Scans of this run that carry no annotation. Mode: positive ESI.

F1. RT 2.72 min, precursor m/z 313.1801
# Ion m/z,rel. int. [%]
55.0550,30
69.0705,3
81.0705,3
83.0860,40
114.0915,3
197.0956,3
218.8685,7
225.0910,30
226.0950,2
227.1069,2
239.1068,8
243.1015,100
244.1048,8
257.1175,16
280.1468,2
295.1679,12
313.1796,10

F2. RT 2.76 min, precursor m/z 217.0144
# Ion m/z,rel. int. [%]
61.0112,11
79.0215,3
95.0857,2
105.0698,4
119.0856,4
131.0853,3
133.1009,5
139.0002,8
143.0854,4
145.1009,3
147.0799,3
147.1162,2
155.0700,4
157.0107,100
157.1006,4
159.1166,4
161.0957,8
171.1164,4
173.1324,3
174.9848,3
199.1481,6
217.0141,4

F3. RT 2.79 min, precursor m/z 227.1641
# Ion m/z,rel. int. [%]
55.0549,56
57.0705,46
69.0704,28
81.0703,19
83.0495,8
83.0859,100
84.0892,5
85.0652,4
93.0701,12
95.0858,23
97.0650,19
99.0806,8
105.0697,7
107.0857,19
109.0650,8
109.1013,10
123.0804,12
125.0959,11
141.0909,12
142.9501,11
167.0035,13
209.1536,8

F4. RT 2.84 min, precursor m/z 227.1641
# Ion m/z,rel. int. [%]
55.0549,69
57.0342,9
57.0705,71
67.0550,8
69.0704,33
79.0216,10
81.0702,13
83.0859,100
93.0701,21
95.0858,46
97.0649,9
107.0857,28
109.1013,19
111.0805,10
123.0803,10
125.0962,12
139.0754,8
141.0904,8
142.9504,23
167.0031,47
182.1254,9
203.9368,9

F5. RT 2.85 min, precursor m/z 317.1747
# Ion m/z,rel. int. [%]
85.0652,100
86.0685,3
215.1062,4
241.1221,7
281.1532,10
299.1638,58
300.1673,9
317.1742,16

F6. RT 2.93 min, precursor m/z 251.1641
# Ion m/z,rel. int. [%]
67.0547,13
81.0704,71
93.0702,26
95.0858,66
97.0651,56
105.0701,28
107.0857,72
109.1013,100
119.0857,31
121.1012,40
131.0853,25
133.1010,24
145.1007,44
147.1170,23
159.1163,44
173.1326,22
187.1480,45
193.1214,12
205.1582,14
215.1425,36
233.1534,38
251.1628,71

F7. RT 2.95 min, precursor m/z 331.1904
# Ion m/z,rel. int. [%]
81.0702,7
95.0858,10
123.0803,9
173.0962,8
185.0954,7
187.0752,7
197.0960,10
199.1112,9
211.1116,10
213.0907,45
225.0910,31
225.1264,10
227.1066,18
235.1105,7
267.1736,32
277.1586,32
283.1688,11
285.1844,23
295.1686,100
296.1721,10
313.1792,22
331.1883,43

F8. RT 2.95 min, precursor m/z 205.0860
# Ion m/z,rel. int. [%]
81.0703,4
84.9601,17
91.0545,4
95.0858,6
107.0857,5
109.1012,5
113.9638,4
121.1013,6
131.0854,15
133.0647,20
135.0801,4
135.1166,5
145.0645,5
145.1009,5
149.1320,4
159.0804,30
159.1164,6
161.0596,26
187.0751,100
187.1477,5
188.0785,10
205.0856,52

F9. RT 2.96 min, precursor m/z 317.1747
# Ion m/z,rel. int. [%]
85.0653,5
95.0858,6
161.0595,76
162.0627,6
163.0389,5
163.0756,3
175.0755,10
187.0751,18
203.0701,49
211.0755,13
215.0701,3
215.1427,3
227.1427,8
229.0863,8
239.1068,3
239.1432,6
257.1533,7
275.1638,64
276.1666,6
281.1540,6
299.1634,18
317.1747,100

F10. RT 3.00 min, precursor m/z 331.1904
# Ion m/z,rel. int. [%]
81.0703,13
85.0651,18
95.0857,8
123.0804,10
187.0759,7
197.0966,13
199.0749,8
211.0753,9
211.1117,12
213.0907,38
225.0908,34
225.1269,8
227.1070,17
235.1109,8
267.1736,28
277.1583,28
283.1693,10
285.1848,20
295.1690,100
296.1721,13
313.1785,15
331.1889,43

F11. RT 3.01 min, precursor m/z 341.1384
# Ion m/z,rel. int. [%]
79.0214,9
114.0915,40
137.0597,100
175.0755,20
187.0756,29
189.0905,18
211.0744,17
217.0860,14
231.0805,15
239.0699,28
240.0763,11
248.0814,12
263.1063,35
270.0884,39
271.0952,41
276.0776,19
279.1004,14
283.0961,17
291.1013,75
292.1053,16
308.1019,11
323.1272,10

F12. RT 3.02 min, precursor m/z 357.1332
# Ion m/z,rel. int. [%]
55.0185,11
137.0596,100
161.0592,22
165.0546,35
175.0760,10
177.0551,10
219.0800,18
247.0752,35
249.0904,16
261.0906,41
264.0775,12
274.0620,17
275.0698,24
277.0858,21
278.0920,11
279.1013,25
289.0857,40
290.0916,11
294.0885,10
306.0885,23
307.0958,44
321.1121,15

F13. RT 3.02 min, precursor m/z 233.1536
# Ion m/z,rel. int. [%]
145.1010,4
155.0851,3
159.1167,4
169.1008,4
171.1166,3
173.1325,5
177.1276,3
182.1088,28
183.1122,3
187.1479,6
197.1323,100
198.1356,13
215.1427,25
216.1470,3
233.1533,40

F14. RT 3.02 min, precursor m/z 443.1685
# Ion m/z,rel. int. [%]
79.0216,2
95.0858,3
104.0886,2
105.0084,2
109.1017,3
114.0914,13
133.1016,3
186.0664,2
189.0520,3
219.0622,11
234.0859,100
235.0893,3
291.0997,2
368.1243,8
383.1482,4

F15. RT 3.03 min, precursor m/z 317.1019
# Ion m/z,rel. int. [%]
65.0912,3
269.0806,33
270.0845,3
271.0960,7
299.0909,100
300.0947,10
317.1016,4

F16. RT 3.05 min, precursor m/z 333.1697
# Ion m/z,rel. int. [%]
81.0703,18
107.0858,13
109.1014,45
137.0960,100
157.1008,12
159.1167,12
165.0905,12
187.1474,14
203.1063,15
211.1481,17
213.1636,41
215.1066,13
223.1469,13
229.1588,32
231.1734,29
241.1584,46
257.1530,61
259.1691,17
269.1521,18
275.1640,25
303.1587,48
333.1684,28

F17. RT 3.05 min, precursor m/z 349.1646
# Ion m/z,rel. int. [%]
95.0860,5
109.1015,10
114.0915,14
159.1165,5
171.1166,4
175.0748,5
201.0909,5
215.1070,8
239.1429,12
241.1597,4
243.1377,11
257.1537,19
267.1375,11
275.1639,23
285.1481,22
289.1431,47
291.1225,22
303.1585,10
313.1415,14
331.1531,10
331.1892,5
349.1628,100

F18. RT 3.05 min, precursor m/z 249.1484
# Ion m/z,rel. int. [%]
95.0857,4
107.0859,4
119.0856,6
125.0597,13
131.0854,4
133.1011,7
145.1011,10
149.0961,10
161.0959,100
162.0995,9
173.1325,14
175.1483,6
185.1324,6
187.1117,5
189.1269,4
201.1272,31
203.1436,6
213.1275,5
219.1378,22
231.1378,20
232.1409,4
249.1465,7

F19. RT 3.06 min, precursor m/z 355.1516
# Ion m/z,rel. int. [%]
100.0600,3
114.0915,11
218.8682,3
308.8992,10
355.1507,100

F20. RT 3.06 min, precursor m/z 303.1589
# Ion m/z,rel. int. [%]
95.0857,19
107.0855,17
145.1010,32
157.1007,17
159.1170,21
161.0958,16
171.1167,15
173.1322,21
187.1117,34
187.1480,38
189.1634,15
201.1635,35
211.1478,45
213.1632,42
215.1068,41
215.1423,26
229.1584,94
231.1740,73
239.1431,23
257.1534,100
275.1637,38
303.1579,51

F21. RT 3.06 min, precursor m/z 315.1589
# Ion m/z,rel. int. [%]
81.0704,19
85.0652,8
95.0859,10
107.0857,7
109.1014,48
137.0960,100
138.0995,7
157.1007,7
165.0912,8
185.0960,8
189.0916,9
199.1481,8
203.1069,10
213.1629,13
223.1478,9
229.1218,8
241.1585,32
251.1430,10
259.1697,13
269.1527,17
297.1482,14
315.1580,15

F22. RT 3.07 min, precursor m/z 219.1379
# Ion m/z,rel. int. [%]
93.0703,18
95.0859,25
105.0702,19
107.0860,20
109.1013,15
119.0858,25
121.1010,18
125.0596,34
131.0857,16
134.9561,27
145.1012,30
149.0961,29
150.9507,23
159.0063,30
159.1167,34
161.0959,100
161.1323,15
173.1323,42
192.9619,22
201.1272,85
201.1636,20
219.1381,36

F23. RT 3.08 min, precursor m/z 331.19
# Ion m/z,rel. int. [%]
81.0703,23
85.0650,28
95.0857,30
109.1013,25
161.0598,27
163.0748,19
175.0753,33
179.0704,24
187.0759,35
213.0911,28
215.1067,23
225.0908,24
225.1274,25
227.1061,33
229.1227,34
253.1216,31
273.1476,20
285.1843,25
295.1685,100
303.1598,18
313.1791,73
331.1896,58

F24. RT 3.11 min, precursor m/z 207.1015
# Ion m/z,rel. int. [%]
105.0701,2
161.0959,36
162.0993,2
184.9691,4
189.0907,100
190.0941,9
207.1013,20

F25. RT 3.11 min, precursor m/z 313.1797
# Ion m/z,rel. int. [%]
69.0704,4
107.0857,4
115.0755,2
145.0646,3
147.0803,6
159.0804,4
173.0960,7
185.0960,3
187.1115,3
197.0959,4
199.1115,6
211.1115,100
212.1147,10
213.1271,5
225.1271,7
227.1426,4
239.1425,3
253.1583,3
267.1739,60
268.1773,7
295.1686,3
313.1792,30

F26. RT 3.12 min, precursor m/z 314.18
# Ion m/z,rel. int. [%]
69.0705,4
107.0858,6
115.0754,3
145.0648,3
147.0802,8
159.0804,4
161.0958,3
173.0960,7
185.0960,3
187.1117,3
197.0959,4
199.1114,6
211.1116,100
212.1149,34
213.1285,4
225.1271,6
226.1304,3
227.1430,4
253.1576,3
267.1740,51
268.1773,23
314.1827,13

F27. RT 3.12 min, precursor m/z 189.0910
# Ion m/z,rel. int. [%]
79.0216,2
91.0545,9
95.0859,4
105.0701,22
119.0490,2
119.0857,6
121.0647,3
129.0701,4
131.0855,11
133.0647,3
133.1012,9
144.9473,5
145.0645,2
146.0725,15
147.0809,4
147.1169,4
159.0802,2
161.0960,56
161.1324,2
162.0989,4
174.0675,18
189.0909,100

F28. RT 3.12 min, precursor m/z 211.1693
# Ion m/z,rel. int. [%]
55.0549,23
57.0706,49
59.0498,25
67.0548,20
69.0705,34
79.0547,19
81.0704,45
83.0860,26
93.0703,44
95.0859,90
97.0651,67
99.0808,27
107.0858,57
109.0650,27
109.1014,52
119.0857,19
121.1013,100
123.0806,28
125.0962,59
139.1116,18
149.1326,14
211.1689,14

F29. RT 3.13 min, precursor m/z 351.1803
# Ion m/z,rel. int. [%]
83.0496,31
95.0860,29
107.0857,33
111.0809,43
119.0857,37
137.0959,27
157.1012,25
185.0960,30
187.1118,34
203.1065,43
209.1334,43
227.1426,100
229.1589,28
233.1169,59
241.1587,31
245.1533,33
259.1691,26
269.1538,34
273.1477,33
287.1639,58
305.1741,27
351.1794,26

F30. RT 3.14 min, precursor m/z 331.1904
# Ion m/z,rel. int. [%]
71.0498,15
85.0653,29
109.1016,17
113.0598,15
135.0441,38
137.0596,22
137.0960,14
149.0594,11
153.0910,31
161.0599,19
163.0752,42
165.0911,18
175.0755,25
177.0908,26
187.0752,22
189.0910,42
203.0704,17
217.1222,100
229.1222,14
243.1380,38
267.1383,14
289.1433,37

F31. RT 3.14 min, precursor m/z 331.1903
# Ion m/z,rel. int. [%]
71.0497,17
85.0652,22
109.1014,19
113.0598,14
135.0441,45
137.0596,21
137.0960,17
153.0911,28
161.0596,20
163.0753,35
165.0910,20
175.0755,28
177.0911,25
187.0754,22
189.0909,41
203.0701,15
203.1065,14
217.1222,100
218.1257,27
229.1222,16
243.1378,26
289.1432,21

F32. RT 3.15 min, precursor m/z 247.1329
# Ion m/z,rel. int. [%]
81.0702,1
105.0703,1
131.0854,1
143.0853,3
145.1011,1
157.1012,5
159.1171,1
168.9169,7
173.1322,3
183.1169,5
183.9235,1
185.1324,12
186.1356,1
186.9275,9
201.1266,3
203.1431,3
211.1118,28
212.1154,4
224.9272,7
229.1222,41
230.1249,6
247.1327,100

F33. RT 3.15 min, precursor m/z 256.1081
# Ion m/z,rel. int. [%]
91.0546,27
105.0338,100
106.0373,4
117.0701,39
118.0733,3
122.0601,3
130.0652,3
134.0964,9
134.9557,4
150.9509,3
157.0759,9
183.0917,8
185.0709,18
185.1075,6
211.0862,3
228.1127,2
238.1226,5
239.0826,3
256.1080,25

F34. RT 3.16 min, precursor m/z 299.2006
# Ion m/z,rel. int. [%]
55.0549,10
81.0703,14
95.0860,26
109.1015,11
114.0912,12
147.0802,17
159.0805,16
173.0960,96
185.0963,18
187.1116,100
197.0962,20
199.1117,70
201.1272,32
211.1116,84
212.1143,10
213.1272,27
225.1273,28
227.1431,11
239.1430,20
241.1592,14
281.1897,41
299.2000,87

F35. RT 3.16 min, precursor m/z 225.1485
# Ion m/z,rel. int. [%]
55.0549,5
57.0706,100
67.0548,6
69.0704,4
81.0703,4
85.0652,5
93.0702,10
95.0858,41
97.0651,8
107.0858,12
109.0648,7
109.1012,5
111.0806,5
121.1012,6
123.0806,10
125.0963,5
139.0753,5
151.0753,5
153.0906,5
161.1323,6
165.0065,13
165.1273,8

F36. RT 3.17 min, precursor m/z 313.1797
# Ion m/z,rel. int. [%]
69.0703,7
81.0702,14
83.0859,17
95.0857,22
107.0855,8
109.1013,13
189.0908,21
203.1065,7
211.1113,100
212.1151,12
218.8682,15
225.0910,11
225.1272,15
227.1056,13
229.1221,15
243.1011,18
253.1228,7
267.1741,64
268.1772,13
271.1328,16
295.1687,8
313.1781,64

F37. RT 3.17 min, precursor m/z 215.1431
# Ion m/z,rel. int. [%]
57.0706,4
143.0855,3
145.1010,4
157.1010,9
170.1089,6
172.1245,3
185.1324,100
186.1358,11
187.1478,7
197.1327,4
215.1429,36

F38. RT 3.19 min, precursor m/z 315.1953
# Ion m/z,rel. int. [%]
81.0703,21
85.0652,70
95.0858,23
109.1014,20
159.0799,36
165.0909,20
171.0802,19
189.0904,24
201.0912,62
203.1059,23
211.1112,30
213.0905,25
217.1219,21
227.1068,23
227.1425,18
229.1217,27
237.1272,37
255.1382,36
269.1895,22
273.1485,30
297.1837,27
315.1956,100

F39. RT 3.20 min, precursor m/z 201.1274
# Ion m/z,rel. int. [%]
57.0706,2
105.0701,3
116.1072,2
119.0854,2
131.0855,9
143.0855,2
145.1011,11
155.0851,2
155.9745,3
158.1091,4
159.0803,4
159.1167,8
168.0936,2
172.0880,8
173.0959,14
173.1322,18
174.1353,2
177.9559,2
183.1167,3
186.1037,18
187.1072,2
201.1272,100

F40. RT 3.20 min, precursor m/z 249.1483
# Ion m/z,rel. int. [%]
69.0340,31
111.0806,25
119.0858,22
147.0803,26
157.1006,17
159.1165,21
161.0960,32
161.1325,29
171.1166,18
173.0962,24
173.1323,24
185.1324,22
189.0909,22
189.1271,46
201.1272,100
203.1063,17
203.1426,27
207.1380,17
213.1273,37
216.1147,25
231.1378,49
249.1468,36

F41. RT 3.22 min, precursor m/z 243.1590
# Ion m/z,rel. int. [%]
57.0706,64
67.0548,10
81.0704,3
84.9602,14
85.0653,12
93.0703,3
95.0858,100
96.0891,4
97.0288,4
107.0861,7
109.1016,3
121.1015,4
123.0807,3
125.0962,3
139.0750,4
151.1481,12
167.1422,6
173.0963,3
195.1375,8
207.1385,4
210.8837,3
225.1487,4

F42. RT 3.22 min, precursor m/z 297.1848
# Ion m/z,rel. int. [%]
55.0549,20
83.0859,32
227.1063,100
228.1098,11
241.1219,24
242.1251,3
297.1843,28

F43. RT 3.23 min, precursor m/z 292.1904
# Ion m/z,rel. int. [%]
60.0451,40
81.0703,53
95.0857,26
107.0858,77
108.0810,61
109.0650,78
110.0966,73
119.0857,41
123.0805,36
128.1070,41
145.1010,27
147.1159,22
150.0914,40
152.1069,45
159.1163,24
185.1323,55
187.1477,37
197.1323,61
203.1432,25
215.1429,89
232.1692,30
292.1904,100

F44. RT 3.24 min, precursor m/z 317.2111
# Ion m/z,rel. int. [%]
59.0498,26
85.0653,6
145.0648,3
155.0856,14
157.1011,4
159.0803,13
163.0751,5
173.0956,3
181.1013,4
187.1113,4
189.0909,3
189.1271,3
203.1067,4
205.1223,3
211.1485,3
213.1272,28
223.1482,6
259.1693,20
281.1889,11
299.1645,3
299.1999,20
317.2108,100

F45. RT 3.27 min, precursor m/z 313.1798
# Ion m/z,rel. int. [%]
55.0550,10
83.0860,17
95.0860,11
107.0858,11
145.0647,24
147.0803,14
159.0805,18
161.0958,9
171.0802,6
173.0960,81
185.0960,20
187.1113,9
197.0959,20
199.1114,18
200.1195,16
211.1115,52
225.1274,26
239.1423,6
267.1740,100
268.1777,11
295.1692,8
313.1795,14

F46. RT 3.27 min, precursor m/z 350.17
# Ion m/z,rel. int. [%]
93.0703,100
105.0702,81
107.0857,46
114.0917,64
119.0491,51
135.0806,77
157.1012,92
169.1013,53
171.1170,44
173.0962,43
181.1010,46
187.1118,46
197.1329,67
208.1242,70
211.1480,84
223.1480,61
225.1270,45
239.1428,100
240.1463,45
257.1544,60
303.1597,48
331.1545,64

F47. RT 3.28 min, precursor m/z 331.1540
# Ion m/z,rel. int. [%]
63.9638,42
83.0496,23
93.0703,100
107.0859,19
135.0804,50
153.0908,67
181.0856,38
197.1323,18
211.1479,25
215.1068,18
221.1325,35
225.1269,30
229.1212,19
239.1430,50
241.1590,18
243.1018,24
251.1424,35
257.1538,22
267.1377,37
285.1479,22
313.1430,17
331.1534,87

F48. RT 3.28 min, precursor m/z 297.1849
# Ion m/z,rel. int. [%]
55.0549,19
83.0860,31
227.1064,100
228.1098,12
241.1220,24
242.1257,2
255.1372,2
297.1847,26

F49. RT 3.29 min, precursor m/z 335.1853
# Ion m/z,rel. int. [%]
71.0496,19
81.0703,25
93.0701,19
95.0858,32
107.0857,27
121.1010,19
145.1011,19
173.1322,21
201.0908,22
201.1270,29
217.1223,26
225.1631,21
229.1228,24
243.1743,34
253.1583,28
271.1691,90
273.1843,62
275.1271,65
281.1533,19
289.1801,40
299.1642,100
317.1744,64

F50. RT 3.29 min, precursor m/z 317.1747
# Ion m/z,rel. int. [%]
93.0705,12
95.0860,17
107.0858,15
121.1014,10
149.0597,20
167.0700,13
173.0963,11
175.0752,12
177.0907,23
187.1116,10
201.0907,17
203.1063,11
217.1220,16
225.1633,12
229.1222,13
247.1327,11
271.1688,37
273.1847,45
275.1275,100
276.1312,13
299.1641,44
317.1727,35

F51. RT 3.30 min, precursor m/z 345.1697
# Ion m/z,rel. int. [%]
211.0752,88
212.0789,7
253.1600,2
267.1378,89
268.1407,11
281.1542,4
299.1640,20
300.1669,3
313.1432,38
314.1469,5
327.1591,2
345.1692,100

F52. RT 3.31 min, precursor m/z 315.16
# Ion m/z,rel. int. [%]
81.0703,7
85.0652,10
95.0858,10
107.0859,14
125.0963,5
163.0752,7
171.0804,14
175.0754,11
187.0753,6
189.0904,12
199.1119,6
203.1069,6
213.0911,15
215.1066,6
217.1222,6
225.1277,6
227.1066,7
227.1432,17
229.1223,7
269.1533,40
297.1494,5
315.1588,100

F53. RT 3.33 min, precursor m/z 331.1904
# Ion m/z,rel. int. [%]
55.0549,2
83.0860,2
85.0653,2
95.0856,2
114.0914,2
173.0962,2
187.0753,2
199.0753,3
201.0907,2
211.0752,61
212.0785,16
225.0911,2
227.1063,3
266.1305,2
281.1538,6
282.1554,2
285.8528,2
295.1685,2
299.1638,60
300.1673,26
301.1709,2
331.1901,100

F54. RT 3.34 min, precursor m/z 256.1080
# Ion m/z,rel. int. [%]
99.0556,5
130.0652,12
139.0503,2
155.0604,2
157.0759,34
158.0839,7
168.0806,4
169.0755,4
183.0917,31
184.0948,3
185.0709,73
185.1069,21
186.0744,6
186.1106,2
195.0916,7
211.0864,12
223.0735,3
228.1129,10
238.0972,8
239.0811,18
240.0849,2
256.1078,100

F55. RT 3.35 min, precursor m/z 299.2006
# Ion m/z,rel. int. [%]
55.0548,7
69.0703,5
81.0704,9
83.0859,6
95.0858,14
107.0857,5
109.1013,10
121.1011,5
123.1170,8
163.0751,5
175.0755,5
189.0909,7
197.0962,5
203.1067,15
213.0907,13
215.1067,11
228.1097,7
229.1222,100
230.1252,11
239.1423,6
257.1532,6
299.1997,50

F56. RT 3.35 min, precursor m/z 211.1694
# Ion m/z,rel. int. [%]
55.0550,22
57.0706,100
69.0705,65
81.0704,40
83.0862,18
93.0703,41
95.0859,73
97.0652,52
107.0859,51
109.0651,35
109.1015,42
111.0807,43
121.1014,88
123.0806,31
125.0963,19
135.1170,18
139.1117,31
147.1169,46
149.1324,20
151.1118,18
175.1120,26
193.1218,19

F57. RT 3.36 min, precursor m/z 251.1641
# Ion m/z,rel. int. [%]
55.0549,29
69.0705,50
81.0704,50
83.0859,31
95.0860,51
105.0701,28
107.0857,53
109.1015,45
119.0856,71
121.1011,58
133.1012,100
145.1011,43
147.1168,91
159.1165,26
187.1485,82
189.1276,26
189.1636,56
204.1460,36
205.1591,37
232.1405,62
233.1539,71
251.1629,32

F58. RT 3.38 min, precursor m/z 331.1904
# Ion m/z,rel. int. [%]
81.0704,3
85.0652,8
93.0701,3
95.0858,7
109.1013,3
177.0544,8
187.0751,6
211.0754,36
225.0910,3
225.1269,6
227.1073,3
229.1221,3
231.1011,3
253.1218,3
255.1367,3
267.1728,3
285.8519,3
295.1681,9
299.1638,52
300.1670,7
313.1782,8
331.1895,100

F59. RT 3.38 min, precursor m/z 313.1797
# Ion m/z,rel. int. [%]
207.1162,3
211.1126,3
224.1182,3
225.1272,100
226.1308,11
267.1740,49
268.1771,6
313.1788,3

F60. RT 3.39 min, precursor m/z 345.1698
# Ion m/z,rel. int. [%]
95.0859,21
123.0804,17
149.0957,29
159.0804,45
161.0595,15
177.0544,20
177.0907,57
179.0700,20
189.0543,24
195.0652,22
203.0702,100
205.0860,16
207.0646,19
217.0865,26
217.1223,17
221.0813,29
225.0910,17
243.1017,26
281.1534,22
301.1800,21
327.1593,25
345.1680,19

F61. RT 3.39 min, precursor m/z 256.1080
# Ion m/z,rel. int. [%]
57.0705,4
72.0812,9
81.0702,4
95.0857,10
119.0853,4
130.0654,14
134.9561,13
150.9507,9
157.0759,70
158.0824,11
178.9456,7
183.0914,30
185.0708,80
185.1072,23
186.0741,8
195.0918,8
211.0502,14
211.0879,13
228.1132,12
238.0966,8
239.0807,18
256.1076,100

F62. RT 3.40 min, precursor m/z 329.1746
# Ion m/z,rel. int. [%]
55.0549,53
69.0704,84
81.0703,35
83.0861,69
171.0803,34
173.0958,79
187.0752,40
199.1113,34
201.0906,81
205.0858,40
209.0961,41
213.0916,57
217.0851,43
223.1115,48
227.1064,72
241.1225,34
243.1009,69
265.1582,45
283.1686,64
293.1531,34
311.1642,50
329.1730,100

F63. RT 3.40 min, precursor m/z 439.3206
# Ion m/z,rel. int. [%]
64.0456,76
81.0703,51
93.0702,39
95.0859,80
105.0701,46
107.0857,85
109.1015,72
119.0857,91
121.1013,89
133.1012,100
135.1166,66
145.1009,69
147.1166,82
157.1008,50
159.1168,91
161.1323,63
171.1169,53
173.1325,78
185.1321,51
187.1477,59
199.1479,54
421.3111,41

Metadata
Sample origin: Euphorbiaceae
Acquired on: Q-Exactive Plus
Preparation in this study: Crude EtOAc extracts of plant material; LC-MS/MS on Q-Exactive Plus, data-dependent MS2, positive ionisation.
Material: plant crude extract
Method: Q-Exactive Plus, ddMS2, positive mode
Setting: New Caledonia
Extract: ethyl acetate
Title: New Caledonian Euphorbiaceae part2
MassIVE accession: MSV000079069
